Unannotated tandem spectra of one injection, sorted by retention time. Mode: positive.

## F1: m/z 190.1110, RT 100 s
strong (>30%): 128.1059 145.0726 145.0831
medium (5-30%): 110.1005 117.0540 118.0672 129.1072
weak (<5%): 70.0642 84.0852 91.0567 128.0449 172.0983

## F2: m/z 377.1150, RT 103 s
strong (>30%): 279.0958
medium (5-30%): 156.9440 190.9838 218.0117 219.0198 231.1735 242.9851 254.0348 259.0856 277.0789 278.0762 278.9700 324.0870 332.0529

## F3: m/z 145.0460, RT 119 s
strong (>30%): 91.0553 117.0567 117.0690 118.0660
medium (5-30%): 62.9878 70.9980 84.9640 88.0194 93.0473 94.0702 103.9623 115.0596 129.0518 130.0671

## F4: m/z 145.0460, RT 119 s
strong (>30%): 91.0557 117.0558 117.0623 118.0644
medium (5-30%): 62.9336 62.9836 72.0475 78.0348 78.0422 90.0499 101.0405 115.0245 128.0608 129.0487

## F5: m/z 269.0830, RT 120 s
strong (>30%): 107.0505
medium (5-30%): 79.0561 108.0545 118.0511 146.0459
weak (<5%): 74.0233 77.0409 99.0547

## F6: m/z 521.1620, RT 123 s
strong (>30%): 141.1037 216.1487 280.1389 296.0518 400.9408 521.1620
medium (5-30%): 120.0529 299.1256 313.0822 337.9908 398.0465 438.0450 461.1690 478.1752

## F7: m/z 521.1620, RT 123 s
strong (>30%): 107.0461 158.0444 256.1776 260.0819 274.9535 292.1063 326.9510 342.1492 375.0341 376.1227 384.0267 386.9517 432.8774 435.0433

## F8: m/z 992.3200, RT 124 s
strong (>30%): 613.0131 758.1825 945.0318
medium (5-30%): 145.0448 163.0595 205.0831 326.1227 649.2380 755.2619 774.1785 805.1215 862.1900 864.2935 981.3353

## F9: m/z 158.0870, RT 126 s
strong (>30%): 55.0561 83.0863
medium (5-30%): 53.0366 56.0583 60.9901 65.9671 71.9282 72.9370 76.0391 81.0715 84.0883 129.0746 130.0671 144.0875

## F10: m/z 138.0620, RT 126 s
strong (>30%): 77.0381 91.0543 94.0618 94.0691 95.0733 108.0812 122.0554 123.0675
medium (5-30%): 55.9337 65.0402 81.0707 91.0650 95.0626 110.0585

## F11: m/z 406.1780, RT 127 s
strong (>30%): 244.1565
medium (5-30%): 96.0486 112.1168 144.0612 177.0615 206.0978 226.1497 245.1559 262.0575 347.1349 388.2122
weak (<5%): 138.1006 319.8791 390.2001

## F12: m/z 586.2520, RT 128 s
strong (>30%): 244.1583 262.1719 568.2658
medium (5-30%): 69.0415 102.0280 102.0526 202.9680 219.1541 226.1502 262.1551 303.0441 388.4501 437.1169 569.2653

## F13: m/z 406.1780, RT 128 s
strong (>30%): 244.1595
medium (5-30%): 145.0562 178.1263 226.1448 245.1637 388.2050
weak (<5%): 112.1166 127.0396 138.0762 197.0639 228.1648 260.0848 263.0428 388.1902

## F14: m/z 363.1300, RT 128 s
strong (>30%): 214.1406 214.1486 232.1559 281.0338
medium (5-30%): 118.0884 167.0804 181.9608 189.9324 201.0744 210.0928 215.9883 224.0158 266.1116 346.1175

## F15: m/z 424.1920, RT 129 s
strong (>30%): 244.1553 406.2088
medium (5-30%): 226.1450 245.1625 262.1648 407.2172
weak (<5%): 162.0790 388.1961

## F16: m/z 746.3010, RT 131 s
strong (>30%): 424.2166 424.2360
medium (5-30%): 142.0951 204.0902 355.0768 388.1961 392.9568 406.1944 406.2111 582.2467 595.0479 700.9899 728.2386 728.2915

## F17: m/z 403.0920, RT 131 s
strong (>30%): 329.0898
medium (5-30%): 113.1140 124.0744 127.0694 142.0844 149.0283 204.1255 231.0283 251.1190 257.0571 260.1528 288.2013 323.6719 363.3498

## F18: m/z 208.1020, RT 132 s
strong (>30%): 84.9597
medium (5-30%): 77.0454 107.0478 107.0824 120.9538 123.0218 129.0663 133.0626 160.0584 162.0735 162.0914 162.0993 190.0403 190.1257

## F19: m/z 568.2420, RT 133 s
strong (>30%): 244.1551 550.2512
medium (5-30%): 178.1249 208.1367 226.1476 228.1636 245.1581 262.1597 262.1701 263.1710 388.1972 551.2590
weak (<5%): 96.0514 370.1913

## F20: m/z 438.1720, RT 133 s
strong (>30%): 258.1359 276.1525 420.1998
medium (5-30%): 97.0304 158.0462 169.9683 178.1258 215.0470 240.1223 276.1364 402.1785 421.1926
weak (<5%): 158.0552 244.1526

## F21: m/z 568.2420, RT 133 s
strong (>30%): 244.1551 262.1657 550.2508
medium (5-30%): 178.1201 226.1443 245.1556 263.1726 388.1956 551.2537
weak (<5%): 178.1361 228.1613

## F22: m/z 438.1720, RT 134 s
strong (>30%): 258.1348 276.1446 420.1884 421.1992
medium (5-30%): 83.0878 84.0813 158.0471 171.1331 179.1226 222.1168 240.1188 240.1345 292.1366 365.0052

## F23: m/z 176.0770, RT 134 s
strong (>30%): 132.0775 133.0879 134.1005
medium (5-30%): 72.9373 105.0400 105.0748 106.0726 119.0789 121.0941 131.0586 132.0875 134.0856 147.1020 148.1195

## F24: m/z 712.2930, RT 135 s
strong (>30%): 145.0606 245.1657 282.0908 406.2066 406.2215 444.1278 669.0845 694.1966
medium (5-30%): 264.1257 269.1090 322.0586 325.1163 438.0946 448.1798

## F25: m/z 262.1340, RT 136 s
strong (>30%): 112.1132
medium (5-30%): 98.0955 113.1167 130.0827 144.0657 156.1395 174.1536 222.1255 244.1516 244.1670
weak (<5%): 83.0894 130.0936 138.1308 161.0906

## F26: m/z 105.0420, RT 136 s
strong (>30%): 77.0384 77.0450
medium (5-30%): 51.0230 78.0422 80.0576 103.0587
weak (<5%): 50.0171 79.0571 89.0415 103.0657

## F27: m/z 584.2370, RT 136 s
strong (>30%): 244.1555 262.1649 420.1862
medium (5-30%): 226.1426 245.1559 245.1745 402.1777 420.2085 421.1831 438.1967 439.2082 566.2248 566.2552 568.2688

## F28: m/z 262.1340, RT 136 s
strong (>30%): 112.1131 222.1284
medium (5-30%): 98.0983 113.1147 114.0872 127.0366 130.0856 144.0688 156.1384 162.0741 174.1470 174.1560 221.1355 244.1543

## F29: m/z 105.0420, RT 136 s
strong (>30%): 77.0360 77.0405
medium (5-30%): 50.0162 51.0251 78.0397 79.0550 103.0348 103.0533
weak (<5%): 90.0437

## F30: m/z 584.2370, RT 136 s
strong (>30%): 244.1547 262.1671 420.1851 438.1978 566.2547
medium (5-30%): 226.1453 263.1750 402.1727 420.2041 421.1953 566.2325 567.2524
weak (<5%): 439.1943 549.2518

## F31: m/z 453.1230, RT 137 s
strong (>30%): 308.1125
medium (5-30%): 176.0375 291.0863 291.1017 309.1172 364.1045 408.1294 435.1318
weak (<5%): 273.0795 279.0923 293.1162 301.1430 335.1165 390.1210

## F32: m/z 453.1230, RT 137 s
strong (>30%): 308.1127
medium (5-30%): 167.0522 168.0574 246.0800 255.1095 257.1292 273.0882 292.0823 305.1124 319.0221 383.1894 408.1302 408.1515 435.1364

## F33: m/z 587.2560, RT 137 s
strong (>30%): 244.1652 245.1556 569.2552 569.2748 570.2634
medium (5-30%): 245.1661 262.1693 263.1772 272.1700 369.0912 406.1945 408.2365 421.0378 587.2518

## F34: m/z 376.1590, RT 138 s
strong (>30%): 244.1549
medium (5-30%): 98.0395 120.0832 144.0645 145.0654 178.1249 226.1426 267.0644 316.1557
weak (<5%): 85.0289 102.0537 130.9704 281.0542 309.0446

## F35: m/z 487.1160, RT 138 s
strong (>30%): 86.1027 251.0482 275.0720
medium (5-30%): 172.1402 177.0155 241.0728 251.0412 252.0541 257.0629 283.0477 313.1244 321.0716 397.1212 410.1811

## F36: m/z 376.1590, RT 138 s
strong (>30%): 244.1555
medium (5-30%): 69.0322 70.0683 96.0432 97.0335 98.0355 115.0425 144.0651 168.9668 226.1428 226.1574 245.1504 283.0648 311.1563

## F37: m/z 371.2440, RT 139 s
strong (>30%): 172.1340
medium (5-30%): 83.0906 90.0502 90.0566 98.0799 124.9867 152.0477 172.1461 224.0406 228.0780 253.1685 262.1182 325.1115 355.1606

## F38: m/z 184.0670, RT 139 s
strong (>30%): 81.0708 84.9597 95.0488 124.0743 124.0844
medium (5-30%): 79.0602 80.0518 91.0563 95.9761 98.9714 124.8921 124.8991 128.0625 142.9117

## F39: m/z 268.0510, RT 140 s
strong (>30%): 107.0497
medium (5-30%): 77.0424 91.0546 99.0597 112.0798 116.0357 117.0635 123.1123 127.0727 146.0460 162.0576 210.1269 225.0271 233.1288

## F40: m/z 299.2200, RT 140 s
strong (>30%): 83.0849 100.1115 121.0637 182.1357
medium (5-30%): 79.0564 84.0868 100.1193 112.1162 121.0695 127.9976 200.1502 210.0418 237.1340 240.1374

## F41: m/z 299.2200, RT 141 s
strong (>30%): 100.1147
medium (5-30%): 51.0268 83.0894 84.0813 101.1112 121.0652 137.0336 182.1367 200.1441 200.1585
weak (<5%): 129.0826 166.1261 178.0916 185.0363

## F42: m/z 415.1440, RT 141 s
strong (>30%): 107.0496 124.0750 130.0526 216.1620
medium (5-30%): 147.0815 157.0401 172.1312 226.0763 254.1695 257.1455 281.0605 329.0918 397.1694 398.0692

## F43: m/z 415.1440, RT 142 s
strong (>30%): 107.0487 130.0489 216.1620 264.1403
medium (5-30%): 113.0844 124.0757 182.0916 203.0836 235.1187 235.1435 236.1061 253.1144 254.9563 369.1694

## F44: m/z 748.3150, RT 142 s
strong (>30%): 730.3170
medium (5-30%): 244.1568 262.1674 406.2071 521.1532 712.3010 731.3103 731.3558
weak (<5%): 262.1764 430.9532 491.5305 585.9782 586.1899 588.1344

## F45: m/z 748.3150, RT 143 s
strong (>30%): 730.3210 731.3210 748.3260
medium (5-30%): 244.1556
weak (<5%): 262.1674 406.2049

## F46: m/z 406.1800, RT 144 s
strong (>30%): 244.1546 388.1976
medium (5-30%): 178.1239 226.1442 245.1646 389.2045
weak (<5%): 96.0487 112.1132 228.1590 245.1544 262.1609 262.1723 306.1172

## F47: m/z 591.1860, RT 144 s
strong (>30%): 224.0563 445.1427
medium (5-30%): 107.0549 124.0793 146.0530 264.0925 379.0340 391.1396 409.1208 409.1487 410.1282 427.1509 446.1485 591.1776

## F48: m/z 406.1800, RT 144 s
strong (>30%): 244.1558 388.1963
medium (5-30%): 178.1257 226.1460 245.1548 262.1629 388.2169 389.2063
weak (<5%): 112.1110 227.1498 228.1642

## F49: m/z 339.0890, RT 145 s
strong (>30%): 147.0428 174.0549
medium (5-30%): 102.0615 129.0342 130.0314 163.0408 163.0476 175.0567 197.0277 206.0846 208.0888 210.9746 211.1564 270.0500

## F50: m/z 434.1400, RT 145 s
strong (>30%): 416.1577
medium (5-30%): 178.1242 186.0427 193.1756 221.0149 251.1542 290.9722 292.0404 300.1560 320.9424 333.0567 388.1548 398.1477 418.1773

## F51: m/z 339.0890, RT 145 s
strong (>30%): 174.0578
medium (5-30%): 122.0124 124.0502 130.0327 132.0674 133.0270 147.0402 147.0455 160.0673 163.0343 163.0423 175.0540 206.0860 236.0923

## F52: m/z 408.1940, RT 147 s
strong (>30%): 244.1567
medium (5-30%): 226.1424 262.1632 390.2148
weak (<5%): 146.0611 166.0739 245.1554 372.2050

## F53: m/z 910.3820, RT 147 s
strong (>30%): 910.3775
medium (5-30%): 244.1529 892.3706 893.3832
weak (<5%): 226.1146 377.0749 418.1254 477.3093 713.9868 740.0518 794.2292 874.3497 879.6357 894.4154

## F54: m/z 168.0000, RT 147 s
strong (>30%): 122.0219 122.0301
medium (5-30%): 78.0342 80.0498 106.0291 107.0787 123.0309 124.0440 134.1002 150.0954
weak (<5%): 80.0543 81.0505 104.0512 114.0354

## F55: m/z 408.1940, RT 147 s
strong (>30%): 244.1548
medium (5-30%): 226.1417 227.1500 245.1587 262.1657 390.2106 408.1941
weak (<5%): 71.0446 85.0296 166.0768 178.1246 245.1690 372.2002 390.2212

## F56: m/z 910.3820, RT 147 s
strong (>30%): 910.3737
medium (5-30%): 892.3770 893.3748
weak (<5%): 124.0760 163.0642 208.1355 244.1592 470.4357 488.0812 625.3213 772.3979 782.0241 875.0406 906.0236

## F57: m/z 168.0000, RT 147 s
strong (>30%): 122.0231 122.0285
medium (5-30%): 80.0491 102.0356 108.0466 123.0290 124.0428 127.0638
weak (<5%): 66.0400 72.9797 77.0344 78.0284 105.0780 166.0759

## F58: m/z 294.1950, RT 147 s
strong (>30%): 100.1108 100.1179
medium (5-30%): 83.0915 101.1165 148.0464 167.0802 172.0490 189.0206 190.1293 203.0940 210.0785 217.0401 217.1423 233.0757

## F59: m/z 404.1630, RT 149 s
strong (>30%): 258.1348 287.1103
medium (5-30%): 158.0465 158.0532 240.1285 241.1242 242.0989 242.1082 243.1012 259.1331 333.1085 333.1195
weak (<5%): 176.0718 178.1244

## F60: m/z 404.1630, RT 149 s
strong (>30%): 258.1357 287.1152
medium (5-30%): 85.0342 158.0424 158.0530 240.1287 242.0975 242.1074 259.1499 333.1092
weak (<5%): 97.0312 129.0570 176.0543 178.1261

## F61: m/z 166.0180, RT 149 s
strong (>30%): 84.9606
medium (5-30%): 65.0382 72.9403 77.0365 91.0527 92.0489 94.0676 105.0667 120.0509 120.0872 121.0333 122.0674 133.0563 148.0373

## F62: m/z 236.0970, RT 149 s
strong (>30%): 136.0389 154.0504 176.1080 179.0855
medium (5-30%): 91.0587 103.0521 103.0587 108.0508 117.0670 131.0515 136.0320 178.0839 190.1341 191.1635

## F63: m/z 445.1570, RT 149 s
strong (>30%): 107.0492 107.0564 160.0624 265.1113 265.1222
medium (5-30%): 108.0550 124.0713 124.0830 177.0974 178.0821 205.0951 266.1026 267.1125 325.1426

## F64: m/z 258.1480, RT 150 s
strong (>30%): 97.0290 114.0922 158.0438
medium (5-30%): 72.0827 84.0477 96.0790 96.0842 110.1047 111.0470 114.0543 115.0945 176.0788 201.0638 206.1207

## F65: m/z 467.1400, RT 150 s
strong (>30%): 126.0496 199.0721 232.0922 233.0541 252.0707 254.0783 270.0634 288.0557 303.0571 305.1800 306.0797 351.9700 390.1497 467.1459

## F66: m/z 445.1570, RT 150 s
strong (>30%): 107.0519 124.0769 160.0633 265.1198
medium (5-30%): 70.0655 124.0848 145.0581 145.0661 159.0772 178.0916 205.0944 236.0996 266.1173 283.1319

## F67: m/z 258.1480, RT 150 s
strong (>30%): 114.0942
medium (5-30%): 69.0345 71.0908 79.0549 83.0926 96.0502 97.0270 131.1193 131.1282 158.0439 178.1271 206.1196 224.1277 240.1621

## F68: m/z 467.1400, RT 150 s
strong (>30%): 285.9685 305.1064 320.9848
medium (5-30%): 108.0441 199.0677 219.0225 260.0867 306.1201 316.9472 347.0393 394.1437 396.1604 421.0315 450.1259

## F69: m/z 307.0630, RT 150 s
strong (>30%): 174.0564
medium (5-30%): 147.0428 147.0519 175.0604 261.0872
weak (<5%): 129.0324 162.0661 202.9673 215.0845 225.0691 229.0708 240.0431 290.1199

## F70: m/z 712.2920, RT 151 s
strong (>30%): 178.1279 244.1530 262.1634 694.2986
medium (5-30%): 153.1936 226.1416 244.1722 245.1610 251.0947 262.1841 263.1740 409.1825 668.1719 695.2955

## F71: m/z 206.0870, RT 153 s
strong (>30%): 124.0394
medium (5-30%): 132.0439 160.0402
weak (<5%): 106.0292 125.0487 132.0543

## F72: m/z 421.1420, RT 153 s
strong (>30%): 109.0343 258.1345 332.1583 363.1685
medium (5-30%): 158.0449 196.9845 216.0894 230.1014 250.0271 259.0788 260.1209 276.1397 316.1669 344.2286

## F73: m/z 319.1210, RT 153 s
strong (>30%): 259.1189 277.1288 277.1408 284.1215
medium (5-30%): 107.0507 112.0540 149.1151 173.0752 232.0907 251.0069 251.0741 278.1309 278.1402 284.1032

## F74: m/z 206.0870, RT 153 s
strong (>30%): 124.0398
medium (5-30%): 125.0464 132.0439 160.0383 160.0466
weak (<5%): 78.0328 83.0842 106.0302 132.0524

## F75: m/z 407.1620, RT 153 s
strong (>30%): 186.0766 186.0894 199.0949 227.0887 235.0273 244.1572 246.0463 249.0648 258.1500 259.1040 273.0919 302.1360 319.1471 336.9318

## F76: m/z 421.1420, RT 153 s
strong (>30%): 71.0537 112.1143 153.0495 158.0528 205.0988 240.1312 244.1555 258.1365 258.1460 263.0575 334.1950 343.1726 363.1696 391.1526

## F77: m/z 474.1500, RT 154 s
strong (>30%): 327.1176 328.1236
medium (5-30%): 290.1948 322.0137 327.1340 458.1877
weak (<5%): 146.0262 171.0859 223.0806 260.0954 284.1133 334.8551 346.1099

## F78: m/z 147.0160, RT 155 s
strong (>30%): 91.0539
medium (5-30%): 79.0522 89.0462 91.0434 92.0576 102.0444 104.0521 106.0656 116.0704 117.0575 118.0743 119.0507 120.0819 128.0625

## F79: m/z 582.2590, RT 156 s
strong (>30%): 178.1302 208.1365 229.0810 243.1510 244.1519 410.0174 564.2709 565.2745 582.2607
medium (5-30%): 129.0525 178.1201 403.2188 421.0532 564.2520

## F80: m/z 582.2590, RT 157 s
strong (>30%): 178.1212 226.1429 244.1582 402.2278 564.2642 565.2898
medium (5-30%): 159.9759 228.1647 229.0691 231.0497 307.0719 364.0786 416.1243 462.1124

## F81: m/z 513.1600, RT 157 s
strong (>30%): 140.0716 157.0972 183.0749 201.0862 267.1004 311.0885
medium (5-30%): 126.0558 157.1086 265.0826 268.1008 277.0832 293.0803 311.1023 351.0670

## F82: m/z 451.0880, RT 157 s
strong (>30%): 245.0278 245.0373
medium (5-30%): 110.9768 134.1284 186.9893 201.0449 213.0076 231.0959 299.3505 301.1126 321.1533 375.0488 406.1873 419.1022

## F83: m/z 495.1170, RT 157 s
strong (>30%): 245.0348
medium (5-30%): 213.0044 245.0223 246.0486 267.0226 277.0195 289.0771 305.1211 319.1605 321.0888 343.0354 346.1327 401.0875 434.1790

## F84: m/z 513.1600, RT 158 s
strong (>30%): 140.0714 157.1011 201.0906 265.0869 267.1018 311.0896
medium (5-30%): 138.0541 183.0839 184.0581 268.0996 293.0632 293.0869 348.1100 449.1736

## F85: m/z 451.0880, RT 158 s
strong (>30%): 245.0305 245.0411
medium (5-30%): 115.0063 131.0904 154.0609 165.0546 186.9924 201.0459 277.0616 288.2138 354.1711 415.1569 419.0858 434.2019

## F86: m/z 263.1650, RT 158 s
strong (>30%): 98.0982 130.0846 156.1393 174.1501
medium (5-30%): 72.0442 81.0709 99.0993 116.1096 130.0562 130.0937 138.1357 164.0703 182.0468 221.1498

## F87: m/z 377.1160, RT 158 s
strong (>30%): 115.0548 171.0645 173.0808 174.1538 191.0451 196.9265 212.0627 214.1335 215.0884 282.1400 285.0522 318.1251 319.1184 360.2147

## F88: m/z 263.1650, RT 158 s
strong (>30%): 72.0445 98.1022 114.0894 130.0483 130.0869 132.1078 156.1384 156.1488 174.1470 174.1548 182.0436
medium (5-30%): 98.0932 116.1056 175.1563

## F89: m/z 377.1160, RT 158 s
strong (>30%): 111.0457 114.0663 153.0556 204.0784 211.0583 229.0762 230.0783 243.0928 262.1349 267.0620 301.0308 319.1283 319.1439 367.9451

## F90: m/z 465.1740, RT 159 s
strong (>30%): 186.9699 203.9734 216.1325 228.0233 233.9978 259.9990 260.0341 260.0454 260.0845 261.0067 376.0082 434.0649
medium (5-30%): 197.9798 301.9748

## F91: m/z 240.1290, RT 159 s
strong (>30%): 96.0806 124.1131 136.1168 194.1546
medium (5-30%): 91.0540 96.0855 108.0889 114.0603 121.1015 125.1209 147.0869 164.1105 165.0904 222.1492

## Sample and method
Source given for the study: cover crops
Preparation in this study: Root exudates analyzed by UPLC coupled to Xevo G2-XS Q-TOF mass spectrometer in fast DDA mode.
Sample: material: root exudate
Dataset: CoverCrop RootExudates LCMS/MS DDA
